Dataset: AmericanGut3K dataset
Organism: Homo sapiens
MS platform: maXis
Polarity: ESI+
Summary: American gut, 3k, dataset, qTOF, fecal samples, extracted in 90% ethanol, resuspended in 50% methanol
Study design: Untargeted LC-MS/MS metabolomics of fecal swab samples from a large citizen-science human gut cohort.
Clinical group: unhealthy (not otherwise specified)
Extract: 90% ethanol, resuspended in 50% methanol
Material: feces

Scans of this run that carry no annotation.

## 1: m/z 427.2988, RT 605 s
104.9690 4
159.1149 5
177.1131 4
216.9240 4
239.1412 6
249.1804 4
323.8347 4
336.3155 4
350.1304 9
397.3250 11
424.4668 4
425.1763 7
425.3301 5
427.3029 100

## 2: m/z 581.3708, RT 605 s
80.9482 22
87.0424 50
117.0944 30
147.0398 16
162.0616 19
207.0782 21
229.1398 21
229.1987 21
282.2795 28
299.3040 38
310.3013 16
325.3238 16
341.1965 17
343.1549 23
359.1600 22
397.2969 36
497.0164 21
510.9890 16
513.3856 36
513.4072 41
514.3854 33
514.9427 29
521.2706 16
523.2682 18
577.9888 16
578.8869 19
579.3568 100
579.5788 17

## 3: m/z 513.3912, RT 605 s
98.9870 18
137.0567 6
147.0357 18
157.0853 5
157.1212 7
161.0539 30
177.8203 8
247.8207 10
250.1405 8
257.2736 10
276.9434 6
283.1471 8
283.2632 6
291.2119 5
304.9736 6
312.1737 7
328.2016 7
343.9479 6
353.2242 6
369.2234 6
385.2168 7
397.3148 6
465.3853 10
471.2959 7
511.2546 9
511.3566 6
511.4066 11
513.3870 100

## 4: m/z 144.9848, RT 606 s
121.9658 100
122.9720 3
123.9683 2
131.9610 26
144.9824 27

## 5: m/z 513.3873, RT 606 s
90.9742 3
99.0795 5
133.0844 6
147.0403 21
148.0402 4
176.9566 4
179.1145 5
207.9136 3
227.1408 3
231.1223 3
249.8727 4
255.2328 4
283.1714 5
329.1766 3
339.2367 4
370.2361 3
412.3238 3
432.9584 3
443.2867 4
457.3413 3
466.3840 7
469.3163 6
487.8113 3
493.3819 4
510.4001 6
511.3138 4
511.4030 3
513.3888 100

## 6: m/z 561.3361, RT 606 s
88.0501 6
115.9627 5
117.0525 5
117.0874 5
158.9524 5
191.0913 7
198.8679 7
226.9575 11
240.0825 7
281.2988 5
281.7899 4
310.3119 7
327.3328 7
357.1842 5
392.9696 5
411.2703 7
458.3484 5
475.2230 5
515.3098 8
516.3174 7
519.2676 4
535.9842 7
558.4368 5
558.9344 6
559.2885 11
559.3830 100
559.4464 7
559.5197 62

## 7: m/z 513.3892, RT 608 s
85.0965 3
133.0835 2
147.0390 21
148.0413 2
159.1158 3
184.2079 3
184.8942 2
191.0944 2
217.0816 3
259.1503 3
267.1655 2
283.1751 3
283.2406 2
283.2741 4
293.1805 3
390.1884 2
399.1987 2
411.3211 2
442.9974 3
465.3700 3
467.3644 2
493.3272 2
493.3851 3
497.3304 3
510.2557 3
510.3991 6
511.2750 2
513.3896 100

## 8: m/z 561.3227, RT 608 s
113.0611 5
117.0921 5
137.0632 3
140.0752 4
202.9322 3
226.9455 5
243.2909 4
245.0767 3
282.2802 5
310.3176 4
391.1253 3
394.9250 3
457.2820 4
469.3062 3
479.3186 4
515.0865 3
515.3120 7
516.3298 4
518.3231 6
547.2650 4
554.1511 3
558.3721 3
558.5141 5
558.9398 4
559.1251 6
559.3849 100
559.5107 36
561.3251 89

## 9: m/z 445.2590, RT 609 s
81.0689 17
184.9926 16
222.1985 12
249.1961 15
258.9285 18
280.9993 8
323.0828 12
341.1973 10
362.8990 12
372.2284 18
398.9048 20
399.2408 14
400.2472 12
443.2361 24
443.2983 44
443.3346 100
443.4301 9

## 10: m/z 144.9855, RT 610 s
119.9729 3
121.9657 100
122.9739 2
131.9627 28
132.9641 3
144.9816 45

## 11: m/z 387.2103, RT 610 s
84.0877 10
163.1528 8
171.0825 15
184.8869 8
188.0850 13
224.0956 9
233.2371 12
255.2495 7
256.2389 13
259.1094 13
278.9779 9
296.3251 8
318.9716 9
341.1988 35
341.8860 8
342.2015 10
343.7629 7
371.2057 15
385.1803 7
385.2535 100
385.2919 13

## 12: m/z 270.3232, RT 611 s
125.0591 38
165.1645 52
227.2571 100
230.2460 38
254.2479 34
268.2621 50

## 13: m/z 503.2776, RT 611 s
81.0289 4
123.1187 5
184.8879 8
226.9657 4
241.1101 3
252.9677 3
271.1058 5
279.1493 4
280.0656 6
300.1475 5
385.2162 3
387.2443 4
426.3125 6
434.2206 6
437.1882 4
437.2103 7
457.2844 11
459.2304 4
471.2816 4
475.2687 3
487.2761 4
499.4001 5
500.2449 5
500.4501 4
501.3105 9
501.3447 11
501.3974 6
503.2844 100

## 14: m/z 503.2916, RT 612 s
124.0881 51
137.1203 63
162.9923 34
168.0839 44
187.0040 32
228.1996 54
247.1655 36
267.1832 47
295.0058 32
336.9847 39
341.1852 39
367.1263 37
368.2148 39
400.2346 36
415.2361 49
423.1414 41
429.0026 31
433.9254 41
436.2468 46
439.2983 44
447.2771 37
457.2423 36
457.2930 56
484.4582 37
484.9810 36
487.0320 39
501.3272 100
501.3623 88

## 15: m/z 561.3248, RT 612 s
88.0464 4
107.9678 6
111.1143 4
168.0413 5
183.0633 4
215.9682 5
226.9480 3
242.2779 3
272.1918 6
281.2938 6
282.2844 5
283.1971 5
295.1312 4
310.3100 7
354.0504 6
381.1905 3
411.2903 4
422.9702 4
494.9217 3
515.3209 10
518.9716 3
537.5873 5
558.5844 6
559.1602 5
559.2744 4
559.3810 93
559.5122 22
561.3236 100

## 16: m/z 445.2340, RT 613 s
243.1169 19
259.0168 18
283.2194 16
362.0064 16
368.3314 14
385.2444 15
399.2317 58
400.2493 18
428.9906 16
443.2207 19
443.2947 100
443.3384 69

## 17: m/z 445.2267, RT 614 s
153.0434 28
227.9715 23
284.1458 17
297.0379 14
309.1302 12
312.8944 16
341.0227 13
341.1860 31
351.1577 14
355.1875 18
383.1540 15
396.0571 12
396.9953 18
399.2321 45
401.2288 18
442.4182 18
443.2315 15
443.2953 100
443.3253 53

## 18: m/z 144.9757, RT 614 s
121.9661 100
122.9583 1
131.9614 41
132.0786 2
132.9686 2

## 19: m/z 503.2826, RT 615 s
90.9759 4
117.0886 4
140.0437 6
171.0650 3
193.1938 4
299.1427 4
319.1447 5
320.8665 4
335.1487 3
357.1843 10
387.1903 4
399.2404 5
454.9888 3
456.3457 3
457.2723 9
459.2157 5
460.3100 4
500.4804 3
501.1882 5
501.3167 6
501.3829 9
503.2844 100

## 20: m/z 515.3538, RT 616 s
101.0471 2
104.0096 3
125.0546 3
139.1488 2
140.9753 4
198.1495 4
226.9490 3
283.2743 2
288.1237 3
299.0653 2
332.2448 4
343.7719 3
399.2506 5
427.2707 4
446.9792 3
450.2912 4
469.2990 3
479.3387 3
512.3976 5
513.3389 7
513.3747 3
515.3510 100

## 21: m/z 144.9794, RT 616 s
121.9668 100
123.9615 2
131.9619 36
144.9816 39

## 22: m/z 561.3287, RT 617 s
142.8719 5
159.1134 5
183.0610 4
185.1119 5
213.9034 4
237.1386 6
263.1693 5
281.2973 8
310.3046 12
353.1098 5
399.2336 5
480.3027 4
488.0241 6
493.0354 7
512.2913 5
515.3179 22
523.3684 5
531.3185 5
533.3229 5
539.8037 6
541.4482 4
558.3820 4
559.1417 4
559.1844 5
559.2933 5
559.3818 100
559.5176 48
561.3279 91

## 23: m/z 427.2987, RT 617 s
90.9769 11
96.9201 4
132.9840 4
165.0502 6
166.0946 3
184.8910 4
188.9730 6
203.1460 5
219.1358 4
227.1071 4
261.1395 8
424.4610 6
425.2799 9
427.3014 100

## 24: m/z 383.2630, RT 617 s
80.9461 49
87.0426 98
119.1497 51
144.9321 45
195.0999 66
253.1438 60
321.1692 49
321.2037 100
339.2558 53
363.3304 43
381.3997 38

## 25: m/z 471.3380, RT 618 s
80.9489 81
147.1000 49
304.9788 39
306.8214 47
468.2527 73
469.2595 29
469.3160 100
469.3618 29
469.3972 61

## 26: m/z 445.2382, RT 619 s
222.0881 6
272.9824 4
302.8114 4
314.2852 5
332.9789 4
341.2060 7
369.2250 7
378.9505 4
381.9602 3
399.2334 11
400.2373 4
402.2057 3
427.3499 3
430.3832 3
442.2087 4
443.2925 25
443.3289 27
445.2388 100

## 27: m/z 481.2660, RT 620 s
75.0987 4
85.0975 5
89.0618 11
90.9712 4
93.0713 6
111.1193 6
124.9368 14
140.9736 6
172.9773 6
219.1385 7
226.9513 9
242.9243 5
257.0975 5
276.1941 8
301.1469 6
313.1677 7
336.3359 5
353.2691 5
358.3475 8
442.2641 5
478.3342 6
479.0107 5
479.2150 8
479.2683 8
479.3285 100
479.5319 6
479.5690 5
481.2666 17

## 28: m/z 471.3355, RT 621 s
132.0107 4
141.1659 4
242.8454 4
250.0647 3
274.1827 4
287.3226 4
349.1631 8
405.9573 4
406.1972 7
425.2896 3
425.3300 4
430.1756 4
450.5449 7
451.3445 7
468.3521 5
468.4539 4
468.5385 4
469.2084 8
469.3116 4
469.4204 6
471.3337 100

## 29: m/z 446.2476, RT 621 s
87.0397 16
90.9775 18
177.1144 23
186.9049 16
203.1042 17
225.0346 13
295.1938 24
299.1519 14
328.3191 16
329.1556 20
341.1713 13
377.1452 16
390.6711 25
399.2372 66
400.2362 34
404.9644 13
427.3549 14
440.4076 25
441.4429 14
443.2655 13
443.3163 14
444.3022 25
444.3489 34
446.2536 100

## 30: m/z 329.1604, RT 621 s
90.9768 13
158.9616 12
211.0543 6
217.0303 9
256.9002 8
263.8885 5
282.2630 6
284.1624 6
287.1474 6
292.2596 6
327.2125 8
327.2476 6
329.1569 100

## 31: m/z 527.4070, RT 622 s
96.0903 8
119.0842 5
158.9616 7
161.0565 52
190.8955 6
208.9164 7
242.2888 5
268.9661 8
327.2112 10
368.9907 5
391.8456 6
398.3080 6
406.2064 4
406.2342 5
411.3396 7
461.0537 7
510.3630 6
524.3287 6
525.0680 5
525.1047 5
525.2823 34
525.4655 4
527.4053 100

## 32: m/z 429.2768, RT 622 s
89.0569 8
165.0922 4
165.1595 5
175.1094 7
176.0694 4
203.1109 5
226.9452 5
286.0990 5
312.2426 6
371.1506 9
427.3022 100
429.2775 50

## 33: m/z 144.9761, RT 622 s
83.0428 2
103.9578 4
113.8824 5
121.9662 100
122.9654 3
123.9650 8
131.9624 23
133.9541 2

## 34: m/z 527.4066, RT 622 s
89.0670 6
148.0342 2
161.0542 46
161.1297 4
162.0619 5
175.0657 9
177.1138 3
177.8480 4
179.0702 3
190.9070 7
227.2046 2
363.2437 2
389.1650 4
393.2208 3
411.3246 7
455.3593 3
468.9877 3
471.3181 3
501.2663 4
504.0737 2
524.2377 3
524.4775 3
524.8317 3
525.2015 3
525.2847 14
525.3873 10
525.5750 4
527.4011 100

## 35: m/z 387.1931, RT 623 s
135.0001 19
165.0530 24
168.0789 16
175.0659 22
222.9784 14
239.1264 21
283.1557 15
311.2255 23
323.4019 34
329.1606 20
341.1939 100
385.1473 17
385.1830 25
385.2543 70
385.2855 66

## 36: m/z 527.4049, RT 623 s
115.0751 1
133.0880 2
157.1257 2
158.9661 2
161.0550 29
162.0585 3
163.0560 2
190.9139 2
262.0714 2
344.9461 1
345.1898 1
361.1224 1
393.0461 2
404.2532 2
411.1920 2
411.3200 2
412.3265 3
460.1059 2
474.3815 2
524.3200 4
525.2430 2
525.2913 7
525.3530 2
525.4230 2
525.6624 2
525.7791 1
525.8448 2
527.4047 100

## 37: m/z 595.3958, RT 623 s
95.0877 6
119.0860 4
161.0565 7
197.1223 5
214.1386 5
247.2440 4
283.2702 5
293.2105 6
310.3099 19
311.2943 5
412.3199 8
415.2046 6
510.5869 6
525.3286 4
527.4047 100
528.3660 8
528.4082 32
529.4176 7
530.3439 6
533.3126 5
535.2595 7
568.4286 5
576.8636 5
592.3998 5
593.3394 6
593.3863 9
593.5576 5
595.3880 19

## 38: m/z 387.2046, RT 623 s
143.0723 12
209.1382 12
283.1530 12
315.9677 11
341.1914 22
341.2321 12
359.2052 10
371.2293 11
385.2552 100

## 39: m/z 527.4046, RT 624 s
113.0666 2
151.0533 2
161.0551 31
162.0602 5
227.2028 2
292.9337 2
300.9680 1
321.1399 2
342.9620 1
345.2069 1
345.2433 1
411.3245 4
412.3081 1
436.5129 2
438.2506 1
446.9685 2
466.2622 3
485.3275 1
510.4056 1
524.3322 2
524.6445 2
524.8597 2
525.1083 1
525.1763 1
525.2863 9
525.3726 2
525.8245 2
527.4041 100

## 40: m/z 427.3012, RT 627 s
90.9772 11
175.1134 4
199.1713 3
201.0067 4
201.1957 5
224.1001 6
226.9508 5
249.1116 3
337.3058 4
337.8461 5
361.2274 4
363.0098 3
371.1464 3
425.3094 4
427.3030 100

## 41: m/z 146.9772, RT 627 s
123.9644 100
133.9598 19
146.9812 15

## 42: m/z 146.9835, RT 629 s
100.9468 3
123.9637 100
131.9636 3
133.9602 28

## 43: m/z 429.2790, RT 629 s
80.9493 5
163.1011 4
165.0857 5
226.9538 14
234.8948 4
309.0752 8
340.1752 8
341.0972 7
387.0440 7
413.0310 6
424.4286 3
427.0039 5
427.2475 16
427.3018 100
429.2831 57

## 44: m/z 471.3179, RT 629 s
137.1316 64
192.1860 55
198.0193 55
260.7726 57
297.1131 62
304.9837 52
401.2582 57
413.8485 100
424.3916 43
443.3122 43
453.3018 45
468.4157 64
469.1931 55
469.4150 57

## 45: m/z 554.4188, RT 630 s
82.9448 26
87.0437 23
89.0610 26
107.9749 42
113.1127 27
132.0981 30
177.1105 32
203.1273 42
226.9500 26
264.3190 20
283.2729 22
285.1330 22
286.9071 30
289.1268 23
307.0976 19
313.1811 21
371.1011 26
372.2387 19
393.2458 31
432.1079 23
466.2461 22
509.9824 27
530.3335 25
537.5102 26
550.8520 22
551.3497 25
551.4122 23
554.4229 100

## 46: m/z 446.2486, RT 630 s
87.0434 9
119.0265 12
184.0611 7
227.0864 10
243.1234 8
255.1593 9
295.0483 10
399.2335 31
431.2627 8
443.3000 25
444.2901 13
444.3479 14
446.2466 100
